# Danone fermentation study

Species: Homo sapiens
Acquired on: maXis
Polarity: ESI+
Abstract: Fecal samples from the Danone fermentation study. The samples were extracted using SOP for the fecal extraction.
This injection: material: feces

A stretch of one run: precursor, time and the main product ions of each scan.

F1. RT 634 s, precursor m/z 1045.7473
peakList:
  87.0449: 141
  117.0900: 84
  175.1347: 124
  233.1755: 129
  447.2941: 159
  505.3340: 161
  563.3787: 104
  621.4222: 175
  679.4543: 204
  737.5033: 169
  738.5042: 87
  795.5491: 205
  796.5330: 89
  854.5941: 93
  1024.2036: 110
  1027.7155: 146
  1028.7141: 100
  1040.4081: 86
  1042.7500: 116
  1043.2615: 113
  1044.2255: 290
  1045.7566: 999

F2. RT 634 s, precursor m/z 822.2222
peakList:
  87.0426: 224
  186.1219: 92
  213.1086: 88
  337.1161: 102
  510.3363: 107
  706.1573: 104
  706.8203: 119
  707.1475: 100
  767.8890: 88
  786.0228: 92
  786.4949: 92
  799.4464: 104
  802.8907: 98
  803.2049: 80
  803.8676: 90
  806.2619: 80
  818.5559: 98
  819.2584: 111
  819.8923: 420
  820.2289: 569
  820.5584: 564
  822.2135: 999

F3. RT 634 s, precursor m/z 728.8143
peakList:
  87.0414: 83
  117.0902: 119
  200.1211: 95
  336.2334: 76
  387.2421: 70
  685.4377: 900
  686.4357: 462
  687.4390: 142
  705.7938: 80
  706.1493: 427
  706.4774: 999
  706.7117: 73
  706.8132: 532
  707.1514: 295
  707.4908: 149
  724.8152: 85
  725.1341: 102
  725.1798: 70
  725.4874: 457
  725.8220: 261
  726.1686: 111
  726.5021: 80

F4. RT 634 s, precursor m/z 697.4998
peakList:
  81.0291: 381
  87.0426: 387
  101.0974: 370
  115.0738: 461
  117.0901: 999
  157.1044: 322
  228.8208: 263
  247.8263: 384
  380.2355: 307
  409.2635: 591
  438.2853: 452
  447.2916: 349
  467.3072: 736
  467.8125: 372
  496.3152: 281
  496.8308: 375
  505.3349: 358
  525.8598: 287
  559.5129: 358
  563.3765: 352
  621.4107: 417
  695.9667: 310

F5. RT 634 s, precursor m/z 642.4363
peakList:
  81.0280: 76
  106.9685: 113
  152.0758: 73
  157.1277: 111
  158.9613: 189
  171.1069: 97
  206.1428: 81
  261.1680: 86
  264.1805: 165
  268.1693: 70
  275.0632: 108
  310.6700: 76
  325.1931: 119
  326.8640: 92
  337.1060: 265
  408.2629: 97
  473.9793: 78
  621.4331: 86
  639.7540: 89
  640.4014: 999
  640.9254: 680
  642.4336: 500

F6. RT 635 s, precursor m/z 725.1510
peakList:
  87.0444: 144
  157.1246: 86
  229.1418: 61
  258.1616: 66
  365.1303: 67
  389.2531: 65
  587.5519: 63
  685.3511: 91
  685.4335: 999
  686.4355: 543
  687.4253: 122
  705.7886: 71
  706.1497: 739
  706.4801: 984
  706.8165: 545
  707.1475: 220
  721.4971: 101
  721.5176: 113
  722.5060: 97
  723.1545: 75
  723.4936: 225
  725.1530: 979

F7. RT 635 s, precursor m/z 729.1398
peakList:
  337.1161: 71
  685.3795: 85
  685.4344: 999
  686.4423: 392
  687.4490: 66
  689.4340: 58
  705.7909: 80
  706.1472: 646
  706.4797: 946
  706.8127: 568
  706.9020: 61
  707.1483: 198
  707.4753: 76
  708.1580: 61
  711.6422: 54
  725.1442: 299
  725.4986: 474
  725.8226: 274
  725.9969: 56
  726.1569: 280
  726.4973: 223
  727.4713: 405

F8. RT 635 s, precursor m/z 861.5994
peakList:
  117.0866: 75
  157.1195: 61
  233.1721: 49
  267.1791: 54
  387.2342: 52
  389.2562: 96
  467.3003: 118
  496.3259: 64
  554.3655: 101
  574.8185: 59
  587.5350: 51
  641.4360: 67
  802.8915: 85
  803.5482: 73
  817.5591: 49
  858.2907: 64
  858.9523: 68
  859.2748: 231
  859.5411: 94
  859.6116: 325
  859.9427: 157
  861.6000: 999

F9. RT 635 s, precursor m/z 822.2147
peakList:
  87.0448: 196
  175.1324: 122
  226.9529: 81
  287.1867: 83
  325.2173: 72
  337.1028: 64
  395.2480: 75
  591.3709: 90
  609.4327: 67
  699.9863: 70
  706.1626: 95
  706.4844: 76
  706.8130: 136
  732.9372: 67
  802.8765: 78
  803.2125: 153
  818.9256: 69
  819.5982: 75
  819.9028: 327
  820.2365: 448
  820.5538: 321
  822.2177: 999

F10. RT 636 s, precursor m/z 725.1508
peakList:
  87.0425: 149
  117.0918: 99
  215.1470: 84
  229.1374: 67
  284.8790: 56
  286.1861: 86
  329.2418: 90
  408.2558: 60
  661.4578: 60
  679.4531: 122
  685.4350: 878
  686.4456: 532
  706.0746: 65
  706.1545: 354
  706.4794: 733
  706.8193: 435
  707.1440: 144
  721.5034: 109
  722.5110: 106
  723.1599: 214
  723.4924: 266
  725.1520: 999

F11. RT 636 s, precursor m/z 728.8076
peakList:
  87.0457: 79
  226.9497: 106
  337.1097: 213
  387.2397: 89
  685.4315: 814
  686.4370: 544
  687.4422: 113
  705.8039: 69
  706.1538: 562
  706.4825: 999
  706.8225: 550
  707.1499: 310
  707.4787: 139
  724.8192: 164
  725.1513: 739
  725.2936: 72
  725.4036: 70
  725.4858: 859
  725.8270: 485
  726.1635: 186
  726.2178: 103
  726.4990: 198

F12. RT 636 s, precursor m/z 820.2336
peakList:
  87.0465: 208
  117.0890: 234
  203.1264: 296
  229.1395: 243
  319.2170: 181
  337.0983: 279
  473.2668: 226
  475.2914: 181
  530.3405: 181
  706.4756: 203
  706.8141: 208
  725.8394: 274
  786.0167: 181
  806.5360: 208
  816.0535: 455
  816.5585: 592
  817.0714: 283
  817.5512: 491
  818.5345: 195
  818.5839: 265
  818.6182: 265
  820.2334: 999

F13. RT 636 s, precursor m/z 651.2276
peakList:
  81.0301: 31
  337.1027: 999
  338.0621: 22
  338.1066: 160
  339.1074: 50
  505.3195: 22
  583.8559: 26
  648.0895: 25
  648.3856: 26
  648.4413: 54
  649.2501: 21
  649.4250: 24

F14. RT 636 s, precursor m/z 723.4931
peakList:
  87.0431: 285
  117.0926: 121
  158.9664: 119
  203.1256: 158
  229.1422: 140
  345.2262: 111
  372.6519: 124
  626.4313: 124
  631.4277: 116
  685.4279: 999
  686.4335: 575
  687.4368: 105
  687.4691: 132
  704.4631: 129
  706.1406: 678
  706.4938: 208
  710.1460: 116
  719.9958: 190
  720.1282: 140
  720.9993: 166
  721.4966: 361
  723.4966: 514

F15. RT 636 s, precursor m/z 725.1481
peakList:
  81.0302: 43
  87.0444: 156
  101.0945: 43
  133.0852: 51
  145.0881: 43
  200.1211: 67
  229.1401: 72
  233.1743: 43
  258.1595: 55
  685.4321: 709
  686.4381: 310
  687.4507: 50
  706.1489: 344
  706.4855: 730
  706.8167: 307
  707.1536: 110
  721.4924: 63
  722.5298: 46
  722.9825: 62
  723.1602: 255
  723.4999: 299
  725.1476: 999

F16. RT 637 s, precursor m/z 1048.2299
peakList:
  117.0899: 23
  157.1185: 16
  337.1102: 17
  389.2558: 18
  505.3207: 14
  621.4057: 21
  679.4554: 28
  737.5047: 28
  738.4741: 13
  795.5384: 33
  853.5739: 13
  911.6211: 17
  912.6323: 16
  969.6683: 13
  970.6328: 13
  1044.2203: 26
  1044.7053: 26
  1045.2450: 116
  1045.7487: 135
  1046.2579: 65
  1046.7023: 94
  1048.2261: 999

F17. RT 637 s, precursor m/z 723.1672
peakList:
  81.0290: 253
  87.0422: 107
  101.0721: 119
  117.0905: 164
  200.1191: 150
  233.1728: 144
  313.1931: 98
  389.2467: 125
  420.9058: 96
  421.1973: 116
  436.2821: 119
  563.3676: 128
  583.3956: 110
  685.4322: 999
  686.4409: 500
  706.1432: 208
  706.4855: 306
  706.8251: 103
  719.9994: 128
  720.4680: 123
  721.3453: 116
  721.4971: 329

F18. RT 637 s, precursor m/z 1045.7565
peakList:
  101.0953: 189
  117.0897: 294
  175.1332: 253
  389.2278: 175
  445.2827: 196
  447.2921: 216
  505.3370: 223
  563.3683: 294
  564.3647: 172
  621.4131: 236
  661.4443: 165
  680.4581: 246
  737.4924: 297
  777.8895: 155
  795.5355: 189
  796.5350: 246
  853.5780: 277
  911.6205: 344
  969.6566: 196
  971.6870: 165
  1024.1965: 159
  1045.7562: 999

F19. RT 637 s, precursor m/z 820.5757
peakList:
  87.0424: 999
  203.0712: 404
  203.1230: 616
  226.9532: 474
  233.1699: 555
  261.1689: 514
  295.8640: 504
  331.2319: 373
  421.9437: 524
  661.3461: 373
  685.4209: 444
  706.5005: 514
  707.1500: 373
  786.5269: 676
  803.2223: 616
  803.5488: 524
  816.0533: 545
  816.5492: 484
  817.0483: 606
  818.2456: 474
  818.5689: 898
  818.6196: 636

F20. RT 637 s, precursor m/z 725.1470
peakList:
  87.0446: 117
  99.0797: 52
  117.0928: 91
  175.1309: 92
  200.1179: 73
  233.1724: 39
  257.1618: 37
  258.1569: 55
  295.8613: 37
  363.2516: 64
  685.3636: 39
  685.4289: 428
  686.4352: 198
  706.1450: 294
  706.4811: 319
  706.8159: 184
  707.1572: 158
  707.4919: 39
  721.4997: 87
  723.1636: 154
  723.5045: 234
  725.1498: 999

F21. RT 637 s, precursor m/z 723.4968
peakList:
  81.0300: 185
  87.0444: 470
  115.0729: 111
  117.0905: 213
  203.1286: 127
  291.2168: 123
  337.2440: 123
  380.2356: 116
  399.2398: 118
  437.2766: 130
  452.2749: 127
  647.4121: 113
  685.4305: 999
  686.4425: 402
  704.9686: 125
  706.1487: 185
  706.4906: 423
  707.1453: 118
  719.9955: 118
  721.5071: 444
  723.4969: 659

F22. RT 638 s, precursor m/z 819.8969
peakList:
  87.0459: 739
  117.0997: 155
  175.1342: 173
  200.1085: 143
  226.9588: 211
  337.1064: 147
  365.1413: 166
  419.9983: 177
  467.3058: 147
  550.9318: 155
  559.5031: 155
  706.4833: 177
  742.4910: 177
  771.5131: 147
  787.0410: 177
  788.0677: 166
  811.7449: 140
  816.0622: 449
  816.5547: 354
  817.0419: 147
  817.0658: 177
  819.8981: 999

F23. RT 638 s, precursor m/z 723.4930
peakList:
  81.0307: 270
  87.0437: 559
  101.0720: 158
  115.0725: 132
  117.0924: 180
  157.1207: 192
  200.1233: 257
  203.1270: 205
  229.1429: 200
  258.1676: 128
  325.2160: 112
  685.3647: 160
  685.4340: 999
  686.4393: 422
  706.1293: 106
  706.4861: 211
  719.5036: 117
  719.9840: 194
  720.5276: 200
  721.5049: 323
  721.8357: 220
  723.4919: 537

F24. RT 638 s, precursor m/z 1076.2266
peakList:
  81.0298: 60
  87.0424: 212
  226.9537: 135
  631.3986: 66
  652.4161: 51
  712.4598: 53
  725.3770: 54
  1046.6951: 59
  1047.6608: 83
  1047.7333: 83
  1048.2343: 194
  1048.7429: 191
  1049.2432: 60
  1053.2120: 89
  1053.7327: 47
  1072.7462: 62
  1073.2439: 126
  1073.5842: 56
  1073.7401: 490
  1073.8707: 47
  1074.2673: 101
  1076.2273: 999

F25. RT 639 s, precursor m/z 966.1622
peakList:
  87.0440: 177
  267.1724: 103
  337.1040: 180
  365.0233: 86
  425.1288: 86
  429.2800: 86
  480.9799: 86
  582.3494: 86
  582.8820: 80
  591.9286: 77
  679.4510: 77
  773.8635: 112
  843.9359: 100
  868.3918: 83
  898.4457: 92
  913.6043: 103
  921.6069: 100
  943.6526: 172
  963.1680: 155
  963.6832: 198
  964.1826: 155
  966.1562: 999

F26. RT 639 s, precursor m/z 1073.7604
peakList:
  81.0296: 457
  87.0419: 642
  145.0880: 713
  200.1198: 442
  215.1601: 471
  229.1375: 628
  232.8908: 485
  261.1687: 557
  337.1277: 514
  399.2273: 514
  795.5358: 485
  823.2672: 500
  824.5268: 500
  944.0732: 500
  989.6678: 542
  1048.2208: 500
  1053.7356: 442
  1054.2295: 528
  1058.1273: 528
  1069.6396: 457
  1069.7025: 442
  1073.7582: 999

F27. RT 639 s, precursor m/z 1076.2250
peakList:
  87.0462: 41
  88.0464: 22
  117.0878: 19
  203.1271: 19
  337.0998: 40
  457.2817: 35
  533.3451: 20
  722.5085: 22
  910.1080: 20
  1027.9387: 22
  1037.1445: 32
  1046.7037: 38
  1047.6146: 23
  1047.7297: 58
  1047.7915: 28
  1048.2334: 47
  1053.7344: 32
  1073.2493: 207
  1073.7490: 156
  1074.0819: 22
  1074.2499: 115
  1076.2242: 999

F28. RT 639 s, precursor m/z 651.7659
peakList:
  337.0424: 26
  337.1031: 999
  337.2101: 22
  338.1063: 217
  339.1097: 35
  648.4053: 25
  648.4440: 44
  649.4024: 25
  651.7694: 85

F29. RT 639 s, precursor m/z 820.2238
peakList:
  81.0290: 195
  87.0431: 364
  101.0951: 153
  117.0894: 137
  205.1107: 201
  226.9403: 163
  418.2697: 121
  528.3896: 112
  559.3647: 172
  649.4219: 115
  655.7383: 128
  685.4384: 207
  779.9865: 137
  790.1841: 115
  806.5524: 185
  816.0341: 166
  816.0693: 144
  816.5660: 447
  817.0729: 156
  818.2603: 243
  818.5839: 418
  820.2306: 999

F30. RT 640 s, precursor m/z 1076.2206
peakList:
  87.0454: 39
  203.1265: 25
  226.9541: 26
  270.9901: 20
  338.0955: 25
  464.2942: 21
  591.3624: 20
  939.6346: 22
  1030.2096: 21
  1043.9574: 22
  1047.7400: 71
  1048.2264: 41
  1048.7223: 51
  1052.7133: 62
  1053.2104: 36
  1053.7360: 38
  1067.7356: 23
  1073.0565: 28
  1073.2489: 148
  1073.7517: 289
  1074.2476: 197
  1076.2267: 999

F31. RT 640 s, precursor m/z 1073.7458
peakList:
  87.0416: 999
  100.0837: 186
  117.0898: 230
  261.1713: 352
  264.1809: 211
  341.1948: 179
  343.2385: 269
  350.7214: 230
  371.2376: 192
  533.3397: 531
  603.4178: 192
  713.9794: 243
  747.5003: 288
  766.5016: 333
  914.0429: 237
  1030.6688: 250
  1052.7144: 519
  1053.2281: 557
  1059.6589: 192
  1069.6932: 256
  1071.7802: 461
  1073.7476: 819

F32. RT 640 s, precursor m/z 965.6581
peakList:
  99.0787: 68
  157.1212: 64
  158.9634: 77
  226.9518: 79
  496.3431: 70
  663.2381: 72
  706.4816: 109
  860.9190: 87
  917.9821: 113
  921.5941: 98
  940.2151: 77
  942.6880: 92
  961.1590: 268
  961.6305: 70
  961.6758: 96
  961.7510: 66
  962.1486: 145
  962.6699: 141
  962.9882: 83
  963.1828: 219
  963.6693: 141
  965.6517: 999

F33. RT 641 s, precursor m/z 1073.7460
peakList:
  87.0433: 380
  173.0778: 170
  200.1240: 190
  201.1218: 170
  289.0863: 250
  306.1685: 155
  846.0773: 150
  900.2698: 170
  952.5673: 165
  972.4080: 170
  984.1756: 165
  988.6595: 220
  1009.7322: 160
  1024.7090: 165
  1052.7196: 250
  1053.2186: 335
  1053.7170: 425
  1070.7628: 265
  1071.2671: 370
  1071.5530: 165
  1071.7504: 225
  1073.7579: 999

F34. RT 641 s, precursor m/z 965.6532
peakList:
  81.0331: 88
  117.0931: 77
  184.8872: 90
  337.1021: 95
  530.8506: 82
  623.0181: 70
  706.1494: 124
  706.8008: 121
  901.6256: 82
  920.5776: 82
  922.6024: 121
  924.7942: 75
  931.6232: 100
  942.6401: 95
  950.0934: 88
  961.1442: 216
  961.6738: 134
  962.2771: 93
  963.1804: 240
  963.6903: 232
  963.9575: 75
  965.6537: 999

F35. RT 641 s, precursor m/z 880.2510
peakList:
  226.9437: 221
  305.8669: 218
  337.1029: 185
  592.3725: 160
  728.5441: 167
  821.8985: 254
  822.2186: 163
  826.5638: 156
  844.0783: 338
  849.2538: 207
  860.9250: 254
  861.2458: 192
  861.5796: 265
  863.3912: 153
  876.6061: 232
  876.9578: 156
  877.6133: 171
  877.9488: 254
  878.1817: 185
  878.2834: 261
  878.5966: 545
  880.2638: 999

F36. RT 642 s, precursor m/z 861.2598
peakList:
  87.0430: 27
  101.0940: 41
  175.1275: 29
  186.1279: 35
  337.0974: 28
  364.2491: 29
  467.3037: 57
  505.3276: 29
  554.3693: 68
  612.4147: 46
  795.5402: 41
  802.8752: 33
  817.0381: 31
  853.5932: 36
  854.5978: 30
  858.2692: 29
  858.6157: 58
  858.9470: 29
  859.2707: 169
  859.6026: 225
  859.7089: 36
  861.2630: 999

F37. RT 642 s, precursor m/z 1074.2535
peakList:
  81.0334: 355
  87.0442: 766
  200.1146: 191
  203.1315: 313
  206.1363: 163
  316.6927: 182
  337.1106: 154
  417.2403: 177
  595.3701: 140
  666.1724: 149
  737.4910: 154
  753.5073: 149
  931.6256: 168
  937.1688: 149
  1052.7180: 294
  1053.2106: 271
  1053.5959: 154
  1053.7185: 247
  1054.2173: 313
  1070.7578: 182
  1071.7831: 233
  1074.2611: 999

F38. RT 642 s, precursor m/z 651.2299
peakList:
  206.1493: 21
  305.8774: 20
  337.1049: 999
  338.1077: 350
  339.1081: 32
  380.2421: 24
  647.3801: 26
  647.4274: 40
  648.1067: 28
  648.3745: 22
  648.4268: 64
  648.7659: 25
  649.4152: 37

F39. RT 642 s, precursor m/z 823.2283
peakList:
  87.0442: 167
  117.0902: 82
  186.0084: 75
  200.1209: 108
  337.0985: 75
  360.7702: 79
  510.3257: 110
  510.8451: 70
  786.0297: 73
  803.2272: 156
  803.8751: 91
  806.1904: 70
  819.5961: 73
  819.7764: 72
  819.8527: 76
  819.8990: 172
  820.2239: 506
  820.5628: 411
  820.9148: 246
  821.2409: 92
  821.5466: 999
  823.2335: 171

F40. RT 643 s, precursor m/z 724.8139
peakList:
  81.0305: 51
  87.0446: 181
  101.0961: 66
  117.0886: 81
  175.1364: 70
  229.1461: 63
  233.1741: 45
  315.2081: 44
  316.1958: 41
  325.2191: 63
  337.1020: 48
  371.2433: 73
  445.2818: 40
  505.3184: 44
  685.4330: 229
  686.4447: 160
  706.1397: 45
  706.4918: 70
  721.5130: 58
  722.5349: 47
  723.1667: 152
  724.8131: 999

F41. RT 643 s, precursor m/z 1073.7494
peakList:
  81.0294: 186
  87.0424: 769
  117.0891: 279
  200.1243: 421
  203.1183: 196
  392.1672: 171
  543.7748: 176
  573.3693: 157
  765.4862: 152
  854.5587: 186
  989.1791: 230
  1005.7588: 147
  1024.1842: 215
  1052.7031: 235
  1053.2362: 426
  1053.7297: 230
  1054.6946: 147
  1056.7089: 162
  1068.8025: 181
  1071.2715: 225
  1071.5496: 176
  1073.7498: 999

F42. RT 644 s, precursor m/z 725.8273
peakList:
  87.0433: 71
  117.0879: 32
  157.1236: 27
  175.1323: 36
  215.1448: 22
  229.1438: 41
  233.1744: 22
  286.8579: 26
  371.2364: 28
  496.8354: 26
  525.3483: 22
  685.4351: 121
  686.4393: 69
  706.1439: 60
  706.4920: 37
  706.8190: 29
  718.5002: 24
  723.1615: 110
  723.4957: 157
  723.8368: 132
  724.1755: 111
  725.8286: 999

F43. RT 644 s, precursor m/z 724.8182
peakList:
  81.0301: 43
  87.0433: 159
  117.0871: 56
  186.1212: 43
  200.1215: 38
  203.1248: 64
  233.1749: 47
  244.1614: 38
  247.8310: 40
  267.1773: 56
  325.2045: 34
  438.2897: 36
  475.2807: 36
  679.4560: 36
  685.4397: 156
  686.4425: 93
  706.4763: 38
  721.4967: 56
  722.2057: 40
  722.5073: 60
  723.1627: 218
  724.8137: 999

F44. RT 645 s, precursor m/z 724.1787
peakList:
  81.0326: 183
  87.0429: 454
  99.0804: 242
  101.0963: 156
  117.0883: 318
  175.1306: 189
  200.1211: 240
  203.1233: 156
  215.1432: 168
  244.1658: 263
  258.1609: 189
  291.2171: 183
  313.1979: 187
  563.3700: 160
  685.4329: 999
  686.4420: 257
  706.1553: 217
  719.8617: 160
  721.5029: 288
  722.1993: 196
  722.5043: 198
  724.1776: 741

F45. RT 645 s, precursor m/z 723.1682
peakList:
  81.0318: 365
  87.0438: 897
  117.0908: 423
  157.1256: 307
  229.1404: 365
  233.1431: 256
  247.8276: 371
  306.2064: 327
  313.1975: 247
  315.2018: 330
  447.3046: 253
  467.3023: 394
  496.3231: 266
  505.3324: 259
  525.3539: 336
  679.4652: 567
  685.4344: 874
  686.4434: 672
  719.4826: 455
  721.4947: 477
  723.1611: 999

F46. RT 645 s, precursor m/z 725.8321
peakList:
  81.0313: 30
  87.0440: 56
  117.0903: 24
  157.1222: 32
  206.1401: 23
  215.1458: 22
  229.1443: 36
  248.1645: 21
  267.1777: 30
  302.2075: 23
  325.2202: 26
  438.2905: 22
  467.3100: 21
  685.4352: 111
  686.4406: 38
  706.1502: 23
  723.1599: 60
  723.5012: 112
  723.8413: 131
  724.1739: 122
  724.2428: 22
  725.8286: 999

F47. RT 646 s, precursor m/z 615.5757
peakList:
  87.0435: 71
  156.1105: 31
  242.9358: 34
  298.9882: 27
  330.2547: 34
  337.1014: 30
  419.1756: 26
  446.9406: 27
  544.9651: 41
  562.1782: 26
  573.3641: 57
  598.7922: 25
  611.8956: 48
  612.4176: 103
  612.9130: 50
  612.9738: 37
  613.3381: 32
  613.4222: 58
  613.5682: 33
  613.6199: 26
  613.9160: 26
  615.5792: 999

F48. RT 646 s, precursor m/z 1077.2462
peakList:
  81.0300: 40
  87.0443: 41
  118.0959: 38
  316.0197: 28
  621.4065: 28
  679.4532: 27
  795.5383: 26
  814.9949: 26
  853.5980: 24
  856.1403: 27
  900.0323: 26
  1052.7290: 32
  1053.2108: 50
  1053.7057: 65
  1072.8918: 26
  1073.2354: 91
  1073.7620: 145
  1074.2714: 140
  1074.7644: 89
  1075.2731: 70
  1075.7301: 721
  1077.2375: 999

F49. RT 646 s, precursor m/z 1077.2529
peakList:
  87.0462: 36
  233.1735: 31
  563.3740: 27
  753.0352: 30
  795.5488: 34
  854.5903: 32
  911.6062: 27
  1009.7202: 32
  1047.1755: 28
  1052.9152: 30
  1053.2485: 33
  1053.7280: 48
  1073.2571: 72
  1073.7491: 144
  1074.2544: 153
  1074.7314: 45
  1074.7856: 37
  1075.2086: 45
  1075.2621: 50
  1075.3661: 27
  1075.7228: 486
  1077.2513: 999

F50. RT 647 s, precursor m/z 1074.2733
peakList:
  87.0445: 235
  226.8702: 173
  233.1776: 219
  487.3232: 148
  574.6498: 153
  592.4128: 209
  611.4028: 163
  622.4802: 158
  622.6646: 143
  647.4151: 143
  649.0390: 158
  706.7051: 153
  712.5211: 148
  797.5735: 184
  822.5478: 148
  834.0095: 143
  861.6062: 153
  1011.6470: 168
  1053.2349: 306
  1071.2906: 178
  1072.2682: 285
  1074.2620: 999

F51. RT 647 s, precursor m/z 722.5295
peakList:
  81.0310: 352
  87.0434: 537
  99.0805: 459
  117.0912: 754
  175.1319: 349
  215.1444: 406
  267.1775: 362
  306.2043: 563
  325.2227: 738
  389.2526: 533
  409.2616: 583
  409.7685: 332
  438.2915: 600
  447.2924: 640
  467.3085: 500
  487.3271: 322
  525.3543: 480
  563.3776: 654
  621.4120: 322
  679.4713: 500
  685.4329: 999

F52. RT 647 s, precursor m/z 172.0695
peakList:
  130.0591: 999
  130.3297: 59
  172.0719: 393

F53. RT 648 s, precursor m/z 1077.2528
peakList:
  87.0448: 30
  99.0819: 20
  505.3358: 28
  649.4332: 26
  679.4666: 21
  680.4584: 18
  725.8315: 21
  795.5361: 25
  853.5817: 37
  969.6889: 24
  1047.7097: 17
  1073.0485: 27
  1073.2526: 76
  1073.7437: 22
  1074.2572: 68
  1074.3220: 20
  1074.7031: 19
  1074.7759: 107
  1075.2477: 64
  1075.2904: 45
  1075.7156: 241
  1077.2524: 999

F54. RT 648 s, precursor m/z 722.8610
peakList:
  87.0438: 719
  99.0770: 334
  117.0904: 841
  175.1328: 460
  305.8734: 394
  325.2183: 542
  337.1055: 432
  363.9081: 369
  380.2444: 384
  409.2734: 366
  438.2852: 552
  447.2942: 621
  467.8116: 356
  496.3236: 302
  505.3279: 479
  525.3563: 425
  554.3708: 463
  621.4269: 306
  679.4547: 356
  685.4381: 999

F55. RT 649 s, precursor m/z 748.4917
peakList:
  226.9423: 82
  359.2502: 77
  541.0992: 80
  615.5827: 106
  661.8905: 82
  724.8043: 135
  725.1311: 116
  725.1802: 77
  725.4968: 773
  725.8322: 732
  726.1630: 999
  726.5020: 310
  726.8287: 139
  734.6564: 82
  744.1874: 80
  744.5077: 259
  744.8351: 536
  745.1689: 263
  745.5082: 100
  745.8268: 216
  746.4803: 75
  748.4961: 141

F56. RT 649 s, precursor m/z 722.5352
peakList:
  81.0315: 384
  99.0812: 375
  101.0968: 326
  117.0910: 748
  175.1352: 358
  233.1771: 419
  267.1767: 344
  273.1886: 341
  302.2054: 361
  305.8738: 410
  325.2270: 404
  389.2523: 779
  438.7906: 436
  447.2969: 647
  467.3177: 462
  496.8357: 390
  505.3312: 557
  563.3754: 462
  621.4192: 999
  679.4623: 546
  685.4435: 525
  718.5073: 387

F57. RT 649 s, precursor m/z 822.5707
peakList:
  87.0449: 98
  175.1300: 79
  233.1665: 86
  325.8786: 72
  372.2422: 114
  374.8796: 74
  429.2865: 75
  615.5836: 121
  771.5370: 70
  786.5364: 86
  787.0371: 83
  802.8722: 86
  819.1187: 75
  819.5814: 94
  819.8987: 112
  820.2264: 153
  820.5560: 215
  820.8495: 74
  820.9167: 329
  820.9822: 81
  821.0564: 219
  822.5724: 999

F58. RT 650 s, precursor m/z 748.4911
peakList:
  105.0481: 89
  615.5773: 154
  616.5912: 139
  647.3402: 91
  672.4609: 99
  677.9506: 96
  701.4761: 167
  725.4952: 999
  725.7581: 121
  725.8323: 774
  726.1572: 711
  726.4992: 384
  727.1593: 129
  744.4885: 498
  744.8419: 372
  745.1674: 407
  745.4987: 253
  745.8293: 147
  746.1386: 109
  746.3096: 94
  746.5330: 99
  746.8521: 126

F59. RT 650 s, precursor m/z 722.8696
peakList:
  87.0461: 316
  99.0792: 380
  117.0911: 999
  175.1323: 524
  247.8286: 643
  305.8717: 470
  325.2184: 577
  363.9160: 452
  380.2486: 415
  389.2526: 790
  409.2678: 383
  438.2877: 547
  467.3136: 544
  505.3289: 457
  583.3952: 333
  621.4181: 686
  622.4250: 373
  661.4504: 330
  679.4608: 850
  680.4614: 370
  685.4310: 793

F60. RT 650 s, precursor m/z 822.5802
peakList:
  87.0444: 205
  157.1275: 198
  175.1434: 146
  226.9523: 183
  317.2043: 128
  337.1078: 220
  371.2458: 220
  487.3223: 190
  517.0252: 139
  587.5432: 139
  615.5806: 209
  616.5949: 183
  619.4119: 132
  786.5472: 128
  790.9142: 157
  803.2201: 337
  818.5714: 187
  819.8887: 443
  820.2432: 326
  820.5678: 999
  820.7645: 256
  820.9163: 523
